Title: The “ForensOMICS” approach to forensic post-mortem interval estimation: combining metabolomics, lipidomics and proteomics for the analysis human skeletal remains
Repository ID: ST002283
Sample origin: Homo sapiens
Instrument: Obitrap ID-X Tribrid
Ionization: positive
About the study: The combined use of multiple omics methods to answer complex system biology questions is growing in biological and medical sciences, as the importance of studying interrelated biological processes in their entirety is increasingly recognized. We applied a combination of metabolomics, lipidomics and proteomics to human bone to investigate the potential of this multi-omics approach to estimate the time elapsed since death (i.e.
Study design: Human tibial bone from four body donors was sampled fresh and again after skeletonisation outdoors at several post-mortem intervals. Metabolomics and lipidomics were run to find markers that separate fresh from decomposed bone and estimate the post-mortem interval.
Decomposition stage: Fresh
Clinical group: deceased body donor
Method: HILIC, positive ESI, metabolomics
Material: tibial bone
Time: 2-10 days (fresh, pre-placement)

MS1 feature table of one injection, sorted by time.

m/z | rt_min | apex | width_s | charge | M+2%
907.5629 | 5.45 | 4.4e4 | 5 | - | -
655.4135 | 5.45 | 4.0e4 | 10 | - | -
464.6328 | 5.45 | 3.8e4 | 5 | - | -
298.1391 | 5.45 | 3.6e4 | 7 | - | -
640.7375 | 5.45 | 3.5e4 | 12 | - | -
888.1088 | 5.45 | 3.5e4 | 12 | - | -
932.1354 | 5.45 | 3.3e4 | 6 | - | -
657.5327 | 5.45 | 3.1e4 | 3 | - | -
665.7958 | 5.46 | 4.7e4 | 8 | - | -
393.2096 | 5.46 | 4.7e4 | 12 | - | -
909.6212 | 5.46 | 3.6e4 | 10 | - | -
453.2096 | 5.47 | 3.9e4 | 5 | - | -
409.1832 | 5.48 | 3.6e4 | 3 | - | -
479.6429 | 5.48 | 3.3e4 | 15 | - | -
105.1036 | 5.49 | 2.3e5 | 7 | - | -
580.4285 | 5.49 | 1.2e5 | 15 | - | -
800.5596 | 5.49 | 7.4e4 | 9 | - | -
349.1830 | 5.49 | 6.7e4 | 6 | - | -
784.4887 | 5.49 | 3.3e4 | 6 | - | -
598.4188 | 5.49 | 3.2e4 | 12 | - | -
880.1125 | 5.50 | 1.4e5 | 9 | - | -
104.4086 | 5.50 | 8.3e4 | 6 | - | -
735.0218 | 5.50 | 7.0e4 | 2 | - | -
426.2344 | 5.50 | 6.9e4 | 7 | - | -
103.8063 | 5.50 | 6.7e4 | 6 | - | -
844.5860 | 5.50 | 6.4e4 | 7 | - | -
528.9069 | 5.50 | 3.4e4 | 7 | - | -
364.1588 | 5.50 | 7.1e4 | 6 | - | -
524.3733 | 5.51 | 6.9e4 | 5 | - | -
582.3704 | 5.52 | 5.9e4 | 5 | - | -
325.1499 | 5.52 | 4.1e4 | 6 | - | -
250.9995 | 5.52 | 3.6e4 | 22 | - | -
350.3261 | 5.52 | 3.3e4 | 7 | - | -
299.1345 | 5.52 | 3.3e4 | 6 | - | -
550.4182 | 5.53 | 1.9e5 | 3 | - | -
992.7441 | 5.53 | 1.7e5 | 3 | 1 | -
821.5692 | 5.53 | 1.7e5 | 6 | - | -
816.6393 | 5.53 | 1.7e5 | 3 | - | -
577.7429 | 5.53 | 1.6e5 | 5 | - | -
800.0570 | 5.53 | 1.5e5 | 4 | - | -
563.4022 | 5.53 | 1.5e5 | 6 | - | -
879.6104 | 5.53 | 1.3e5 | 3 | - | -
536.4020 | 5.53 | 1.1e5 | 3 | - | -
744.5818 | 5.53 | 1.1e5 | 5 | - | -
539.0486 | 5.53 | 1.1e5 | 5 | - | -
583.0744 | 5.53 | 9.9e4 | 5 | - | -
876.6598 | 5.53 | 9.4e4 | 18 | - | -
844.0824 | 5.53 | 9.3e4 | 3 | - | -
568.7337 | 5.53 | 8.9e4 | 6 | - | -
797.9981 | 5.53 | 8.2e4 | 5 | - | -
668.9819 | 5.53 | 7.7e4 | 3 | - | -
305.1563 | 5.53 | 7.6e4 | 20 | - | -
651.4546 | 5.53 | 7.0e4 | 4 | 3 | -
539.7169 | 5.53 | 6.7e4 | 6 | - | -
923.6371 | 5.53 | 6.6e4 | 10 | - | -
464.2978 | 5.53 | 6.6e4 | 2 | - | -
416.2123 | 5.53 | 5.8e4 | 15 | - | -
614.4827 | 5.53 | 5.1e4 | 15 | - | -
554.3928 | 5.53 | 4.4e4 | 24 | - | -
866.5991 | 5.53 | 3.9e4 | 10 | - | -
748.5354 | 5.54 | 2.9e5 | 3 | - | -
770.5486 | 5.54 | 2.3e5 | 4 | 2 | -
835.5842 | 5.54 | 2.3e5 | 19 | - | -
778.0441 | 5.54 | 2.2e5 | 2 | - | -
904.6910 | 5.54 | 1.8e5 | 3 | 1 | -
860.6649 | 5.54 | 1.8e5 | 3 | - | -
173.4613 | 5.54 | 1.8e5 | 3 | - | -
593.0874 | 5.54 | 1.2e5 | 2 | - | -
596.5088 | 5.54 | 1.2e5 | 7 | - | -
749.0368 | 5.54 | 1.1e5 | 7 | - | -
820.0115 | 5.54 | 9.0e4 | 2 | - | -
776.4849 | 5.54 | 6.2e4 | 6 | - | -
342.1766 | 5.54 | 5.7e4 | 6 | - | -
367.1974 | 5.54 | 5.1e4 | 3 | - | -
466.4096 | 5.54 | 5.0e4 | 3 | - | -
665.7950 | 5.54 | 4.9e4 | 4 | 3 | -
550.9194 | 5.54 | 4.2e4 | 47 | - | -
146.0807 | 5.56 | 7.5e4 | 6 | - | -
110.0709 | 5.62 | 5.6e4 | 6 | - | -
117.1381 | 5.62 | 4.0e4 | 4 | - | -
144.9817 | 5.65 | 2.4e5 | 13 | - | -
173.4593 | 5.65 | 2.2e5 | 7 | - | -
194.1170 | 5.65 | 1.3e5 | 9 | - | -
553.7239 | 5.65 | 9.5e4 | 15 | - | -
967.6645 | 5.65 | 3.2e4 | 6 | - | -
174.1119 | 5.66 | 9.0e4 | 6 | - | -
888.1097 | 5.67 | 4.7e4 | 6 | - | -
626.3965 | 5.67 | 3.7e4 | 6 | - | -
598.4185 | 5.67 | 3.3e4 | 12 | - | -
646.4675 | 5.68 | 1.8e5 | 18 | - | -
705.0105 | 5.68 | 1.3e5 | 7 | - | -
506.3914 | 5.68 | 1.0e5 | 3 | - | -
637.1128 | 5.68 | 1.0e5 | 2 | - | -
394.3520 | 5.68 | 9.2e4 | 18 | - | -
496.4200 | 5.68 | 9.2e4 | 7 | - | -
539.3828 | 5.68 | 8.8e4 | 7 | - | -
583.4089 | 5.68 | 7.7e4 | 10 | - | -
464.2986 | 5.68 | 7.7e4 | 3 | - | -
773.6157 | 5.68 | 6.8e4 | 15 | - | -
924.6390 | 5.68 | 5.9e4 | 3 | - | -
688.4828 | 5.68 | 5.7e4 | 4 | - | -
716.4357 | 5.68 | 5.7e4 | 4 | - | -
627.4355 | 5.68 | 5.4e4 | 13 | - | -
519.0411 | 5.68 | 4.8e4 | 10 | - | -
377.3260 | 5.68 | 4.5e4 | 40 | - | -
908.5571 | 5.68 | 4.0e4 | 4 | - | -
701.5585 | 5.68 | 3.9e4 | 7 | - | -
801.0605 | 5.68 | 3.7e4 | 3 | - | -
534.7203 | 5.68 | 3.7e4 | 6 | - | -
580.9295 | 5.68 | 3.4e4 | 30 | - | -
196.1439 | 5.68 | 3.4e4 | 6 | - | -
705.5129 | 5.68 | 3.4e4 | 5 | - | -
279.1583 | 5.68 | 3.3e4 | 13 | - | -
968.1643 | 5.68 | 3.3e4 | 5 | - | -
421.1674 | 5.68 | 3.3e4 | 10 | - | -
946.6526 | 5.68 | 3.2e4 | 7 | - | -
479.6425 | 5.69 | 3.6e4 | 8 | - | -
125.0705 | 5.71 | 4.2e4 | 11 | - | -
156.0763 | 5.72 | 2.0e5 | 6 | - | -
227.1496 | 5.72 | 9.6e4 | 6 | - | -
636.7788 | 5.72 | 7.9e4 | 14 | - | -
514.3894 | 5.72 | 7.8e4 | 3 | - | -
880.6131 | 5.72 | 7.2e4 | 3 | 2 | -
624.9555 | 5.72 | 6.6e4 | 5 | - | -
779.0468 | 5.72 | 5.8e4 | 4 | - | -
492.3763 | 5.72 | 4.6e4 | 5 | - | -
436.3990 | 5.72 | 4.2e4 | 28 | - | -
537.5342 | 5.72 | 4.0e4 | 23 | - | -
430.2636 | 5.72 | 3.8e4 | 5 | - | -
658.5090 | 5.72 | 3.7e4 | 10 | - | -
556.4035 | 5.72 | 3.6e4 | 7 | - | -
128.0815 | 5.72 | 3.6e4 | 7 | - | -
375.3466 | 5.72 | 3.5e4 | 9 | - | -
661.4867 | 5.72 | 3.4e4 | 7 | - | -
749.5378 | 5.73 | 3.6e4 | 7 | - | -
137.0454 | 5.76 | 1.8e5 | 8 | - | -
368.1928 | 5.76 | 7.7e4 | 8 | - | -
275.0744 | 5.76 | 5.4e4 | 7 | - | -
157.1080 | 5.76 | 4.6e4 | 7 | - | -
390.1747 | 5.76 | 4.0e4 | 5 | - | -
836.0855 | 5.78 | 2.2e5 | 15 | - | -
568.3990 | 5.78 | 9.6e4 | 8 | - | -
727.0241 | 5.78 | 9.2e4 | 5 | - | -
690.9948 | 5.78 | 6.6e4 | 29 | - | -
946.1508 | 5.78 | 6.4e4 | 5 | - | -
865.5941 | 5.78 | 6.1e4 | 5 | - | -
540.4459 | 5.78 | 5.2e4 | 5 | - | -
273.1914 | 5.78 | 4.3e4 | 6 | - | -
228.2316 | 5.78 | 3.5e4 | 21 | - | -
535.9007 | 5.79 | 2.3e5 | 28 | - | -
690.4936 | 5.79 | 2.0e5 | 5 | - | -
778.5454 | 5.79 | 1.2e5 | 5 | - | -
682.9974 | 5.79 | 1.2e5 | 5 | - | -
640.5345 | 5.79 | 1.0e5 | 15 | 1 | -
902.1252 | 5.79 | 9.2e4 | 29 | - | -
598.0842 | 5.79 | 8.0e4 | 4 | - | -
190.1181 | 5.79 | 7.6e4 | 5 | - | -
467.8022 | 5.79 | 7.5e4 | 4 | - | -
408.3680 | 5.79 | 7.2e4 | 4 | - | -
607.7625 | 5.79 | 7.0e4 | 7 | - | -
538.3440 | 5.79 | 6.9e4 | 6 | - | -
653.4128 | 5.79 | 6.7e4 | 4 | - | -
554.3922 | 5.79 | 6.4e4 | 4 | - | -
844.5841 | 5.79 | 6.0e4 | 4 | - | -
722.5083 | 5.79 | 5.8e4 | 23 | - | -
392.3732 | 5.79 | 4.9e4 | 11 | - | -
789.6105 | 5.79 | 4.6e4 | 27 | - | -
214.1181 | 5.79 | 4.6e4 | 5 | - | -
420.4045 | 5.79 | 4.6e4 | 16 | - | -
203.1021 | 5.79 | 4.5e4 | 8 | - | -
709.5137 | 5.79 | 4.0e4 | 20 | - | -
492.3764 | 5.79 | 4.0e4 | 13 | - | -
745.5849 | 5.79 | 3.8e4 | 26 | - | -
453.4157 | 5.79 | 3.8e4 | 16 | - | -
225.0840 | 5.79 | 3.4e4 | 5 | - | -
744.4516 | 5.79 | 3.4e4 | 5 | - | -
171.1376 | 5.79 | 3.2e4 | 12 | - | -
672.4089 | 5.79 | 3.1e4 | 11 | - | -
231.1446 | 5.81 | 1.2e5 | 5 | - | -
572.9321 | 5.81 | 7.3e4 | 5 | - | -
964.7123 | 5.81 | 7.3e4 | 18 | - | -
640.7371 | 5.81 | 7.1e4 | 3 | - | -
524.7075 | 5.81 | 6.7e4 | 14 | 3 | -
194.1283 | 5.81 | 5.8e4 | 6 | - | -
627.0997 | 5.81 | 5.8e4 | 7 | - | -
583.7431 | 5.81 | 5.2e4 | 16 | - | -
727.5253 | 5.81 | 3.9e4 | 8 | - | -
700.4248 | 5.81 | 3.9e4 | 3 | - | -
587.3655 | 5.81 | 3.8e4 | 4 | - | -
484.3795 | 5.81 | 3.7e4 | 18 | - | -
656.4513 | 5.81 | 3.6e4 | 7 | - | -
377.1418 | 5.81 | 3.4e4 | 10 | - | -
936.5657 | 5.81 | 3.3e4 | 20 | - | -
967.6627 | 5.81 | 3.3e4 | 16 | - | -
814.0729 | 5.82 | 2.8e5 | 44 | - | -
948.7172 | 5.82 | 1.8e5 | 31 | - | -
668.4805 | 5.82 | 1.7e5 | 21 | - | -
578.0773 | 5.82 | 1.7e5 | 24 | - | -
602.4413 | 5.82 | 1.4e5 | 9 | - | -
521.3343 | 5.82 | 1.1e5 | 4 | - | -
793.0629 | 5.82 | 8.8e4 | 7 | - | -
467.3003 | 5.82 | 8.1e4 | 8 | - | -
565.3591 | 5.82 | 8.0e4 | 15 | - | -
708.5097 | 5.82 | 6.9e4 | 4 | - | -
524.4511 | 5.82 | 6.9e4 | 8 | - | -
594.9456 | 5.82 | 6.6e4 | 17 | - | -
393.2093 | 5.82 | 6.6e4 | 7 | - | -
877.6629 | 5.82 | 6.1e4 | 22 | - | -
729.5904 | 5.82 | 5.9e4 | 9 | - | -
564.0707 | 5.82 | 5.4e4 | 9 | - | -
651.7888 | 5.82 | 5.2e4 | 5 | - | -
760.4613 | 5.82 | 4.9e4 | 12 | - | -
372.1861 | 5.82 | 3.2e4 | 13 | - | -
642.1104 | 5.82 | 3.1e4 | 10 | - | -
756.0311 | 5.87 | 2.8e5 | 30 | - | -
144.9817 | 5.87 | 2.7e5 | 56 | - | -
491.3733 | 5.87 | 2.3e5 | 29 | 2 | -
505.8903 | 5.87 | 2.3e5 | 19 | - | -
548.7264 | 5.87 | 2.2e5 | 3 | - | -
799.5553 | 5.87 | 1.9e5 | 14 | - | -
857.5970 | 5.87 | 1.9e5 | 29 | 2 | -
836.5867 | 5.87 | 1.8e5 | 2 | - | -
534.0512 | 5.87 | 1.6e5 | 6 | - | -
607.0936 | 5.87 | 1.6e5 | 2 | - | -
880.1120 | 5.87 | 1.5e5 | 2 | - | -
753.9715 | 5.87 | 1.5e5 | 2 | - | -
721.5052 | 5.87 | 1.5e5 | 24 | - | -
592.4183 | 5.87 | 1.4e5 | 17 | - | -
558.4160 | 5.87 | 1.3e5 | 13 | - | -
477.3092 | 5.87 | 1.2e5 | 30 | - | -
583.0742 | 5.87 | 1.1e5 | 2 | - | -
433.2831 | 5.87 | 1.1e5 | 2 | - | -
553.0196 | 5.87 | 1.1e5 | 2 | - | -
469.3600 | 5.87 | 1.0e5 | 16 | - | -
423.2747 | 5.87 | 1.0e5 | 2 | - | -
636.4444 | 5.87 | 9.5e4 | 14 | - | -
822.0696 | 5.87 | 9.3e4 | 3 | 2 | -
494.3175 | 5.87 | 9.3e4 | 2 | - | -
621.7689 | 5.87 | 8.7e4 | 3 | - | -
163.1225 | 5.87 | 8.0e4 | 7 | - | -
511.8281 | 5.87 | 7.2e4 | 9 | - | -
887.6077 | 5.87 | 7.1e4 | 6 | - | -
646.9684 | 5.87 | 7.0e4 | 4 | - | -
612.7597 | 5.87 | 6.9e4 | 8 | - | -
651.1196 | 5.87 | 6.5e4 | 14 | - | -
203.1830 | 5.87 | 6.5e4 | 6 | - | -
468.3887 | 5.87 | 6.4e4 | 28 | - | -
332.3304 | 5.87 | 6.1e4 | 39 | - | -
385.3786 | 5.87 | 5.8e4 | 3 | - | -
327.3808 | 5.87 | 5.7e4 | 28 | - | -
713.0080 | 5.87 | 5.4e4 | 13 | - | -
837.0882 | 5.87 | 5.3e4 | 13 | - | -
848.5136 | 5.87 | 4.9e4 | 36 | - | -
217.1049 | 5.87 | 4.8e4 | 2 | - | -
437.2352 | 5.87 | 4.5e4 | 21 | - | -
350.3261 | 5.87 | 4.4e4 | 18 | - | -
277.1904 | 5.87 | 4.3e4 | 10 | - | -
474.2897 | 5.87 | 4.1e4 | 2 | - | -
906.6971 | 5.87 | 4.0e4 | 24 | - | -
629.4696 | 5.87 | 3.7e4 | 5 | - | -
727.5256 | 5.87 | 3.7e4 | 7 | - | -
380.3370 | 5.87 | 3.6e4 | 65 | - | -
553.4859 | 5.87 | 3.3e4 | 8 | - | -
683.4989 | 5.87 | 3.2e4 | 4 | - | -
173.4615 | 5.89 | 8.2e4 | 3 | - | -
885.5482 | 5.89 | 3.9e4 | 4 | - | -
313.1500 | 5.92 | 6.1e4 | 6 | - | -
369.1769 | 5.92 | 5.7e4 | 12 | - | -
666.4670 | 5.92 | 5.6e4 | 6 | - | -
357.1765 | 5.92 | 3.4e4 | 6 | - | -
910.1222 | 5.93 | 3.9e4 | 6 | - | -
166.0719 | 5.95 | 9.6e4 | 6 | - | -
120.0553 | 5.97 | 8.3e4 | 6 | - | -
880.6135 | 5.97 | 7.2e4 | 6 | - | -
680.8048 | 5.97 | 4.2e4 | 12 | - | -
543.3393 | 5.97 | 3.7e4 | 5 | - | -
968.1633 | 5.97 | 3.5e4 | 5 | - | -
688.4843 | 5.97 | 3.3e4 | 7 | - | -
173.4574 | 5.99 | 1.3e5 | 4 | - | -
364.1498 | 5.99 | 6.0e4 | 9 | - | -
386.2032 | 5.99 | 5.3e4 | 10 | - | -
408.1852 | 5.99 | 4.8e4 | 6 | - | -
695.1449 | 5.99 | 4.1e4 | 5 | - | -
866.5983 | 5.99 | 3.2e4 | 13 | - | -
173.4618 | 6.02 | 1.0e5 | 5 | - | -
611.7209 | 6.02 | 5.2e4 | 17 | - | -
231.1446 | 6.02 | 4.9e4 | 5 | - | -
194.1283 | 6.02 | 4.6e4 | 5 | - | -
439.2295 | 6.02 | 4.5e4 | 5 | - | -
585.4432 | 6.02 | 4.4e4 | 5 | - | -
602.9427 | 6.02 | 3.4e4 | 20 | - | -
539.2814 | 6.02 | 3.4e4 | 18 | - | -
270.1441 | 6.02 | 3.1e4 | 9 | - | -
464.4302 | 6.05 | 4.8e4 | 22 | - | -
294.1054 | 6.05 | 4.4e4 | 7 | - | -
629.4691 | 6.05 | 3.2e4 | 11 | - | -
558.9168 | 6.05 | 3.2e4 | 15 | - | -
272.1235 | 6.06 | 1.0e5 | 7 | - | -
598.4188 | 6.06 | 6.0e4 | 7 | - | -
820.5109 | 6.06 | 5.5e4 | 5 | - | -
240.1013 | 6.06 | 4.8e4 | 5 | - | -
286.1866 | 6.06 | 3.8e4 | 6 | - | -
673.4951 | 6.06 | 3.6e4 | 4 | - | -
305.3025 | 6.06 | 3.6e4 | 18 | - | -
279.1584 | 6.06 | 3.4e4 | 20 | - | -
156.1015 | 6.06 | 3.4e4 | 10 | - | -
227.1748 | 6.06 | 3.2e4 | 27 | - | -
641.7759 | 6.06 | 3.2e4 | 3 | - | -
910.1215 | 6.06 | 3.1e4 | 10 | - | -
655.4127 | 6.09 | 3.5e4 | 27 | - | -
197.0916 | 6.10 | 3.6e4 | 7 | - | -
154.1083 | 6.11 | 1.2e5 | 6 | - | -
524.7080 | 6.11 | 6.8e4 | 7 | - | -
665.7949 | 6.11 | 3.8e4 | 3 | - | -
173.4591 | 6.13 | 1.2e5 | 5 | - | -
393.2094 | 6.13 | 6.0e4 | 9 | - | -
578.3689 | 6.13 | 4.3e4 | 21 | - | -
888.6112 | 6.14 | 3.3e4 | 5 | - | -
556.3554 | 6.15 | 4.1e4 | 7 | - | -
580.9294 | 6.15 | 3.4e4 | 4 | - | -
968.1655 | 6.15 | 3.4e4 | 12 | - | -
688.9354 | 6.15 | 3.3e4 | 5 | - | -
673.4957 | 6.15 | 3.2e4 | 7 | - | -
151.0861 | 6.16 | 1.3e5 | 6 | - | -
256.1285 | 6.17 | 1.9e5 | 9 | - | -
821.5685 | 6.17 | 1.2e5 | 22 | - | -
131.0940 | 6.17 | 1.1e5 | 8 | - | -
278.1103 | 6.17 | 1.1e5 | 11 | - | -
252.0948 | 6.17 | 7.5e4 | 6 | - | -
902.6261 | 6.17 | 5.1e4 | 13 | - | -
148.1076 | 6.17 | 4.8e4 | 6 | - | -
469.8617 | 6.17 | 4.7e4 | 9 | - | -
384.1876 | 6.17 | 4.6e4 | 5 | - | -
230.1128 | 6.17 | 4.4e4 | 5 | - | -
172.1520 | 6.17 | 4.0e4 | 25 | - | -
697.4395 | 6.17 | 3.8e4 | 13 | - | -
909.6216 | 6.17 | 3.6e4 | 28 | - | -
597.5121 | 6.17 | 3.6e4 | 13 | - | -
864.5350 | 6.17 | 3.6e4 | 8 | - | -
481.2611 | 6.17 | 3.3e4 | 7 | - | -
298.1852 | 6.17 | 3.2e4 | 6 | - | -
239.1020 | 6.18 | 7.7e4 | 9 | - | -
569.0683 | 6.18 | 3.9e4 | 7 | - | -
196.0687 | 6.21 | 4.5e4 | 5 | - | -
908.0617 | 6.21 | 4.1e4 | 8 | - | -
198.1595 | 6.23 | 1.9e5 | 5 | - | -
797.4961 | 6.23 | 1.4e5 | 9 | - | -
578.4118 | 6.23 | 1.2e5 | 2 | - | -
149.1280 | 6.23 | 8.4e4 | 6 | - | -
655.4126 | 6.23 | 6.6e4 | 2 | - | -
445.7892 | 6.23 | 5.4e4 | 9 | - | -
345.2308 | 6.23 | 5.4e4 | 15 | - | -
605.8168 | 6.23 | 5.0e4 | 5 | - | -
642.1109 | 6.23 | 4.5e4 | 6 | - | -
757.0337 | 6.23 | 4.1e4 | 23 | - | -
789.6103 | 6.23 | 3.9e4 | 12 | - | -
513.8216 | 6.23 | 3.8e4 | 5 | - | -
930.0756 | 6.23 | 3.7e4 | 3 | - | -
892.5393 | 6.23 | 3.6e4 | 24 | - | -
538.6780 | 6.23 | 3.5e4 | 4 | - | -
279.1584 | 6.23 | 3.4e4 | 18 | - | -
197.0040 | 6.23 | 3.1e4 | 4 | - | -
293.1212 | 6.24 | 4.3e4 | 8 | - | -
522.7735 | 6.26 | 3.1e4 | 5 | - | -
125.9859 | 6.27 | 3.2e4 | 15 | - | -
254.1127 | 6.28 | 7.4e4 | 6 | - | -
258.1440 | 6.28 | 5.8e4 | 3 | - | -
271.1393 | 6.28 | 5.5e4 | 8 | - | -
423.7763 | 6.28 | 5.1e4 | 3 | - | -
357.3465 | 6.28 | 4.5e4 | 4 | - | -
149.0705 | 6.28 | 4.0e4 | 10 | - | -
204.1224 | 6.28 | 3.9e4 | 3 | - | -
259.1757 | 6.28 | 3.9e4 | 6 | - | -
487.8099 | 6.28 | 3.8e4 | 13 | - | -
252.9964 | 6.28 | 3.6e4 | 14 | - | -
214.2524 | 6.28 | 3.2e4 | 42 | - | -
564.0701 | 6.28 | 3.1e4 | 8 | - | -
155.0535 | 6.31 | 1.2e5 | 6 | - | -
173.4596 | 6.32 | 1.3e5 | 5 | - | -
493.9839 | 6.36 | 1.4e5 | 29 | - | -
666.9223 | 6.36 | 3.8e4 | 17 | - | -
583.7433 | 6.36 | 3.5e4 | 8 | - | -
125.0706 | 6.36 | 3.5e4 | 8 | - | -
519.0414 | 6.36 | 3.2e4 | 10 | - | -
549.2655 | 6.39 | 6.5e4 | 6 | - | -
129.1018 | 6.39 | 5.7e4 | 7 | - | -
412.2187 | 6.39 | 4.3e4 | 6 | - | -
837.0882 | 6.39 | 3.9e4 | 5 | - | -
909.6203 | 6.39 | 3.8e4 | 4 | - | -
510.8255 | 6.39 | 3.5e4 | 3 | - | -
179.0632 | 6.39 | 3.2e4 | 32 | - | -
489.3135 | 6.40 | 8.3e4 | 23 | - | -
888.1093 | 6.40 | 4.0e4 | 14 | - | -
582.7042 | 6.40 | 3.8e4 | 10 | - | -
568.0289 | 6.40 | 3.7e4 | 20 | - | -
665.7947 | 6.41 | 3.4e4 | 16 | - | -
537.6752 | 6.42 | 2.9e5 | 17 | - | -
687.9323 | 6.42 | 1.9e5 | 15 | - | -
567.6945 | 6.42 | 1.3e5 | 10 | - | -
385.3787 | 6.42 | 4.2e4 | 4 | - | -
